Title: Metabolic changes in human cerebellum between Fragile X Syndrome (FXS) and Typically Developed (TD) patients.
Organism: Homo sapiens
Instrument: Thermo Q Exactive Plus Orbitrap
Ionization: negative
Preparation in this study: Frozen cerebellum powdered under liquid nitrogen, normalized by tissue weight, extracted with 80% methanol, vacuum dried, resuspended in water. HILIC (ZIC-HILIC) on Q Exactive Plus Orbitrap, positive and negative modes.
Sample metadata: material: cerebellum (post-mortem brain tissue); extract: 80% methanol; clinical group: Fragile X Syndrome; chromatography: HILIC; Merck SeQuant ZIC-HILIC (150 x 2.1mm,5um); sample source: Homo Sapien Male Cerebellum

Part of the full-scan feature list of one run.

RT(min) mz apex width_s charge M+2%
9.76 118.926 2.0e5 23 - -
9.76 359.120 5.9e5 9 1 -
9.78 116.927 7.4e6 88 - -
9.78 179.055 7.1e6 10 1 1
9.78 278.982 2.3e6 12 1 2
9.78 106.040 6.3e5 6 - -
9.78 129.091 4.7e5 15 - -
9.78 201.037 3.1e5 12 1 -
9.78 161.045 2.6e5 13 1 -
9.78 107.035 2.4e5 6 - -
9.78 146.024 2.4e5 44 1 -
9.80 117.927 8.6e5 264 - -
9.80 114.933 3.8e5 15 - -
9.80 121.028 2.2e5 22 - -
9.80 234.976 2.0e5 12 1 34
9.80 195.905 2.0e5 107 - -
9.83 133.013 5.7e6 12 1 1
9.83 89.023 5.4e5 7 1 -
9.85 194.905 1.3e6 104 - -
9.88 93.033 9.3e5 15 - -
9.95 96.968 9.9e5 53 - -
9.95 129.091 5.0e5 19 - -
9.95 146.024 2.5e5 19 - -
9.98 93.033 9.1e5 18 - -
9.98 166.053 4.8e5 19 - -
9.98 78.958 3.0e5 20 - -
9.98 196.894 2.0e5 42 - -
10.00 106.040 6.4e5 6 - -
10.00 90.932 3.8e5 15 - -
10.00 107.035 2.6e5 7 - -
10.07 89.023 5.2e5 6 - -
10.10 121.028 2.2e5 6 - -
10.15 133.013 3.7e5 10 - -
10.17 90.932 3.6e5 7 - -
10.17 78.958 2.6e5 7 - -
10.17 134.894 2.4e5 23 - -
10.19 166.053 4.5e5 9 - -
10.24 93.033 8.6e5 7 - -
10.24 129.091 4.7e5 7 - -
10.24 90.932 3.8e5 4 - -
